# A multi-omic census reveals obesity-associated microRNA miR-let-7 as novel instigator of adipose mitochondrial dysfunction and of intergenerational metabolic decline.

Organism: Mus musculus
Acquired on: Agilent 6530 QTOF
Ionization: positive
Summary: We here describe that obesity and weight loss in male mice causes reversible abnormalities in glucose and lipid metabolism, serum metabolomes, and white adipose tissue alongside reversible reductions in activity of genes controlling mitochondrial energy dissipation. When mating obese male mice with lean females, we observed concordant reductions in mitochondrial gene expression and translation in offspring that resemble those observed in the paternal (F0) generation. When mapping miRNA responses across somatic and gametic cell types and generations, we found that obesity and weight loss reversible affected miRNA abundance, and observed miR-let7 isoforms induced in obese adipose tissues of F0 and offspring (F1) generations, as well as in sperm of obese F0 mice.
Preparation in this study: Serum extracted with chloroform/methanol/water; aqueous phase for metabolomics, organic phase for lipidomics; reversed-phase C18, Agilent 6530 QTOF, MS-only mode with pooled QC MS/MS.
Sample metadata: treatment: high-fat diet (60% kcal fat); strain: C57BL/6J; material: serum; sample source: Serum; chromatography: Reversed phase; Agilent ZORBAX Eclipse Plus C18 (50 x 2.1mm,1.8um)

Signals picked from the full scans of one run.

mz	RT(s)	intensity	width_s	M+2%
158.963	173	4.6e3	52	-
339.155	175	7.0e3	16	-
122.094	177	6.4e3	4	-
923.012	179	1.0e4	219	-
285.083	181	1.2e4	4	-
153.041	181	8.0e3	4	-
106.086	183	4.8e3	44	-
189.102	187	8.5e3	4	-
182.985	187	8.1e3	108	-
141.959	188	1.7e4	107	-
247.129	197	1.6e4	4	-
209.093	202	7.7e3	3	-
158.003	203	8.4e3	120	-
279.101	204	1.0e4	3	8
367.149	205	4.7e3	3	-
233.100	206	5.0e3	5	-
505.224	207	7.5e3	3	-
121.080	209	4.6e4	2	-
131.049	209	1.3e4	3	-
166.087	210	1.6e6	3	1
120.081	210	3.2e5	3	-
103.055	210	2.1e4	3	-
107.049	210	9.0e3	3	-
149.060	210	8.8e3	3	-
77.040	210	8.0e3	3	-
250.094	212	6.5e3	2	-
922.010	214	5.0e4	220	-
406.712	214	1.0e5	2	-
812.413	214	2.4e4	2	12
328.139	214	7.4e3	8	-
397.706	214	4.9e3	2	-
834.398	214	4.3e3	2	-
319.116	215	6.7e4	2	3
341.098	215	4.3e4	2	-
146.081	215	2.4e4	3	-
363.079	215	2.1e4	2	-
76.040	215	9.9e3	3	-
357.069	215	5.8e3	2	-
127.050	215	1.6e4	2	-
333.094	216	5.0e3	2	-
140.068	216	4.4e3	14	-
296.171	217	6.9e3	2	-
308.033	217	6.5e4	2	2
330.015	217	1.5e4	2	-
198.074	218	5.1e3	3	-
290.160	220	6.4e3	2	-
231.085	220	1.6e4	2	-
312.201	220	7.4e3	2	-
318.152	220	4.2e3	2	-
178.122	221	5.3e3	11	-
311.124	221	2.2e4	2	-
201.073	222	5.5e3	2	-
302.122	225	1.9e4	2	-
384.114	225	9.6e3	2	-
217.105	226	3.8e5	2	1
195.123	226	2.5e5	2	1
212.149	226	2.7e4	2	-
233.079	226	1.5e4	3	-
242.101	227	9.9e3	2	-
220.119	227	5.4e4	2	-
209.102	227	7.0e4	2	-
226.129	227	1.5e4	2	-
461.162	227	8.9e3	2	-
231.085	228	1.2e5	2	-
483.143	228	6.7e3	1	-
247.058	228	6.4e3	3	-
363.142	228	7.1e4	2	-
385.124	228	3.0e4	2	-
401.094	228	4.6e3	2	-
253.067	228	1.3e4	2	-
407.107	229	7.4e3	2	-
1039.540	229	1.3e4	2	21
520.276	229	1.3e5	2	-
531.267	229	7.5e3	2	-
547.236	229	5.2e3	2	-
232.155	230	6.1e4	2	2
377.122	230	5.0e3	2	-
248.096	231	5.5e3	2	-
368.096	232	7.9e3	2	12
232.155	233	2.2e5	2	1
89.507	234	6.9e3	30	-
100.076	234	8.6e4	11	-
521.224	235	8.7e3	2	-
451.133	235	6.9e3	2	-
140.068	235	5.4e3	4	-
407.168	236	7.0e4	2	4
429.150	236	3.4e4	2	5
445.121	236	4.3e3	2	-
346.147	237	1.5e4	2	-
324.165	237	5.1e3	2	-
618.307	237	5.5e3	2	-
367.150	237	2.1e4	3	5
187.087	237	1.6e4	2	-
275.111	237	1.1e4	2	-
288.192	237	8.5e3	1	-
298.098	238	6.4e3	2	-
261.132	239	3.7e5	2	2
239.150	239	3.1e5	2	2
256.176	239	1.4e5	2	2
277.106	239	2.8e4	2	-
710.075	239	7.1e3	3	-
709.794	239	4.7e3	2	-
709.931	239	7.4e3	2	-
828.091	239	6.0e3	3	-
710.217	239	5.5e3	2	-
827.923	239	4.6e3	2	-
245.100	239	6.0e3	2	-
253.129	240	5.9e4	2	-
270.155	240	5.6e4	2	-
275.111	240	2.1e5	2	-
297.093	240	9.1e3	2	-
549.214	240	7.4e3	1	-
291.084	241	2.4e4	2	-
146.060	241	3.0e4	2	-
457.218	241	1.3e4	2	-
143.071	241	1.1e4	2	-
495.159	241	7.6e3	2	-
667.194	241	5.2e3	1	-
653.634	241	4.9e3	2	-
115.056	241	4.3e3	2	-
205.098	241	1.7e6	2	1
188.071	241	5.9e5	2	1
473.176	241	7.2e4	2	4
451.194	241	4.8e4	2	4
409.187	241	3.9e4	2	5
159.092	241	2.4e4	2	-
132.081	241	1.8e4	2	-
144.080	241	1.7e4	2	-
227.079	241	1.3e4	2	-
118.068	241	1.2e4	1	-
130.065	241	1.1e4	2	-
489.150	241	1.0e4	2	12
979.944	241	6.2e3	2	-
117.061	241	4.5e3	2	-
142.065	241	4.4e3	2	-
170.061	242	4.4e3	2	-
898.920	242	1.8e5	2	-
925.877	242	7.4e3	2	-
599.616	242	1.9e5	2	-
909.909	242	1.2e4	2	-
289.089	242	6.8e3	2	-
617.589	243	6.5e3	2	-
463.444	243	4.4e3	3	-
463.694	243	4.2e3	2	-
487.155	243	4.8e3	2	-
457.757	244	9.2e3	2	-
914.504	244	6.0e3	2	-
465.175	244	4.2e3	2	-
848.392	244	4.9e3	2	-
261.145	244	6.0e4	2	-
565.933	244	9.3e3	2	-
390.173	244	5.2e3	2	-
344.211	245	7.4e3	2	-
687.413	245	4.4e3	2	-
849.346	246	2.1e4	2	-
889.322	246	1.5e4	2	-
900.316	246	8.3e3	2	-
367.150	246	1.5e4	2	-
495.220	246	4.6e4	2	4
517.202	246	3.5e4	2	6
300.203	247	2.3e5	2	2
305.158	247	2.1e5	2	2
283.176	247	1.1e5	2	3
321.132	247	1.9e4	2	-
318.169	247	1.7e4	2	-
476.749	247	1.1e4	2	-
218.079	248	4.6e3	2	-
319.137	249	1.7e5	2	-
314.182	249	1.2e5	2	3
297.155	249	4.0e4	2	4
335.110	249	1.6e4	2	7
341.118	249	1.3e4	3	-
407.159	249	5.0e3	2	-
289.126	250	8.1e3	2	-
539.246	251	4.2e4	2	6
561.228	251	3.7e4	2	7
556.273	251	1.8e4	2	5
231.120	251	5.8e3	2	-
209.139	251	5.4e3	2	-
295.130	251	1.9e4	2	-
232.095	253	1.3e4	2	-
210.113	253	1.3e4	2	-
192.070	253	5.2e3	2	-
344.228	253	2.1e5	2	3
349.184	253	8.0e4	2	3
327.202	253	3.7e4	2	-
318.201	253	2.3e4	2	-
365.157	253	1.2e4	2	-
901.895	253	8.5e3	2	-
114.087	253	4.8e3	2	-
712.830	254	5.0e3	2	-
246.170	254	1.0e4	2	-
831.859	254	1.9e4	2	-
820.870	255	2.1e5	2	-
476.272	255	3.0e4	2	-
547.582	255	9.4e3	2	-
498.253	255	6.1e3	2	-
771.294	255	4.3e4	2	-
605.256	255	2.6e4	2	6
583.273	255	1.6e4	2	-
782.285	255	6.2e3	3	-
823.253	255	5.0e3	2	-
811.271	255	4.8e3	3	-
600.299	255	1.5e4	2	7
838.233	255	7.8e3	3	-
634.342	255	4.4e3	2	-
748.401	255	4.2e3	2	-
358.208	256	9.8e4	2	4
363.163	256	8.7e4	2	-
341.182	256	1.2e4	2	-
379.138	256	1.1e4	2	-
729.369	256	8.2e3	2	-
547.309	256	4.8e3	2	-
160.097	256	4.7e3	2	-
246.171	257	1.3e4	2	-
770.347	257	9.7e3	2	-
328.197	257	6.3e3	2	-
333.153	257	5.8e3	2	-
317.122	257	6.5e3	2	-
118.087	257	4.6e3	32	-
130.159	257	2.1e4	4	-
577.765	257	1.1e4	2	-
276.127	257	9.6e3	2	-
217.098	258	2.0e4	2	-
595.071	258	7.9e3	2	-
594.821	258	7.1e3	2	-
792.760	258	5.9e3	2	-
388.255	258	1.1e5	2	4
393.210	258	3.3e4	2	5
649.279	259	1.5e4	2	-
627.298	259	1.4e4	2	7
644.325	259	1.3e4	2	-
371.227	259	1.1e4	2	-
409.184	259	5.4e3	2	-
270.191	260	9.7e3	2	-
275.146	260	7.3e3	2	-
246.171	260	6.6e3	2	-
253.165	260	5.7e3	2	-
334.140	261	5.2e3	2	-
402.234	261	7.6e4	2	4
407.189	261	4.0e4	2	-
260.090	261	2.4e4	3	-
220.097	261	1.8e4	3	-
497.191	261	8.5e3	2	10
423.164	261	7.3e3	2	14
429.171	261	6.9e3	2	-
385.207	261	6.4e3	2	-
276.063	261	4.2e3	2	-
765.376	261	9.2e3	2	12
89.508	261	6.0e3	21	-
245.186	261	4.4e3	2	-
347.159	262	7.6e3	2	-
688.352	262	7.3e3	2	9
671.325	262	5.8e3	2	9
693.308	262	5.6e3	2	-
336.167	262	4.5e3	3	-
372.223	262	8.0e3	2	-
860.434	262	5.5e3	2	13
166.086	263	1.0e4	2	-
432.280	263	5.1e4	2	5
437.235	263	1.6e4	2	6
308.033	263	1.6e4	2	-
160.097	263	9.0e3	3	-
330.015	263	8.3e3	2	-
361.148	263	6.0e3	2	-
122.060	264	4.7e4	2	-
369.172	265	5.9e3	3	-
366.693	265	5.2e3	2	-
446.260	265	4.1e4	2	5
451.215	265	1.6e4	2	-
802.904	265	1.2e4	2	-
275.102	266	8.2e3	2	-
314.217	266	6.7e3	2	-
149.024	266	6.3e3	2	-
476.306	267	2.5e4	2	5
416.249	267	4.9e3	2	-
481.261	267	6.9e3	2	-
388.706	267	5.4e3	2	-
391.184	267	4.4e3	2	-
215.126	268	4.1e4	4	-
193.144	268	1.7e4	4	-
490.285	269	2.0e4	2	6
495.240	269	7.7e3	2	-
495.242	270	6.6e3	3	-
279.171	270	6.3e3	2	-
520.333	270	1.3e4	2	7
534.311	273	8.6e3	2	-
977.488	273	5.6e3	3	-
564.359	273	7.5e3	2	-
977.496	273	7.3e3	3	-
977.242	273	6.1e3	3	-
905.229	274	1.2e4	3	-
176.038	274	8.7e3	2	-
905.029	274	8.2e3	3	-
224.042	274	7.5e3	2	-
754.194	274	4.4e3	2	-
754.523	274	1.5e4	3	-
905.429	274	1.2e4	3	-
754.357	274	1.1e4	3	-
754.856	274	8.8e3	3	-
905.628	274	8.4e3	3	-
905.828	274	5.4e3	2	-
210.111	275	1.1e4	2	-
170.118	275	4.3e3	2	-
271.117	275	4.9e3	2	-
263.069	276	1.1e5	2	2
608.385	276	5.1e3	2	11
547.109	276	5.1e3	2	-
285.050	277	2.5e4	2	-
525.129	277	1.5e4	2	-
652.412	279	4.4e3	2	-
941.458	279	8.5e3	2	-
260.186	280	3.2e4	2	-
427.198	280	6.8e3	2	-
137.133	280	4.8e3	3	-
194.082	281	1.8e4	2	-
174.113	282	9.7e3	2	-
226.145	283	5.3e3	2	-
266.137	283	4.8e3	2	-
312.142	284	1.4e4	2	-
290.160	284	5.9e3	2	-
361.014	287	9.1e3	2	8
181.012	287	5.2e3	3	-
307.096	287	4.6e5	2	2
613.182	287	1.7e5	2	6
329.077	287	1.6e5	2	2
635.164	287	1.0e5	2	8
657.146	287	3.9e4	2	8
345.049	287	1.5e4	3	11
651.133	287	1.3e4	2	10
667.100	287	1.1e4	2	15
973.187	287	8.5e3	2	-
673.119	287	6.7e3	2	18
995.165	287	4.6e3	2	18
77.039	287	4.2e3	2	-
985.213	287	4.2e3	2	-
304.191	288	2.0e4	2	-
417.129	288	4.3e3	2	-
296.150	288	5.6e3	2	-
811.403	289	7.3e3	2	19
351.060	289	4.7e3	4	-
933.461	289	1.8e5	2	-
622.643	289	5.7e4	2	-
944.451	289	4.6e4	2	-
952.436	289	6.0e3	2	-
955.444	289	5.6e3	2	-
629.970	289	4.9e3	2	-
983.488	291	6.0e3	3	-
983.625	292	4.4e3	3	-
285.131	292	4.3e3	2	-
376.136	293	5.3e3	2	-
417.129	293	4.2e3	2	-
981.327	293	5.0e3	2	-
981.045	294	7.0e3	2	-
980.904	294	6.4e3	2	-
373.103	294	8.5e4	2	3
389.076	294	7.1e3	2	-
351.121	295	1.2e5	3	3
701.234	295	1.4e4	2	9
439.112	300	6.1e3	4	-
849.223	300	5.5e3	3	22
395.148	301	4.1e5	2	3
417.130	301	2.8e5	3	3
833.250	301	2.8e4	2	11
789.286	301	2.4e4	2	11
433.102	301	2.1e4	3	10
811.267	301	5.3e3	2	17
845.387	301	1.3e4	2	16
439.174	305	4.6e5	2	4
461.156	305	2.6e5	3	4
477.129	305	2.5e4	3	12
921.302	305	1.8e4	2	14
937.276	305	4.2e3	2	-
483.138	306	7.6e3	3	-
308.149	306	6.7e3	2	-
483.200	309	2.9e5	3	4
505.182	309	1.9e5	3	5
521.155	309	1.9e4	3	12
1009.351	309	4.6e3	2	-
163.133	311	4.3e3	3	-
527.227	312	3.6e5	2	5
549.208	312	1.9e5	2	5
544.252	312	4.1e4	2	6
565.181	312	2.2e4	2	12
572.194	312	5.1e3	2	-
571.252	314	2.0e5	2	6
593.234	314	1.2e5	3	6
588.279	314	9.1e4	2	7
609.207	314	1.5e4	3	13
632.305	316	8.1e4	2	7
637.261	316	7.8e4	2	7
615.278	316	7.6e4	2	8
659.244	316	1.6e4	1	9
653.233	316	1.0e4	2	14
207.159	317	2.1e4	2	-
229.141	317	9.2e3	2	-
224.186	317	8.2e3	2	-
676.331	318	5.1e4	2	8
681.287	318	4.4e4	2	8
659.302	318	2.8e4	2	10
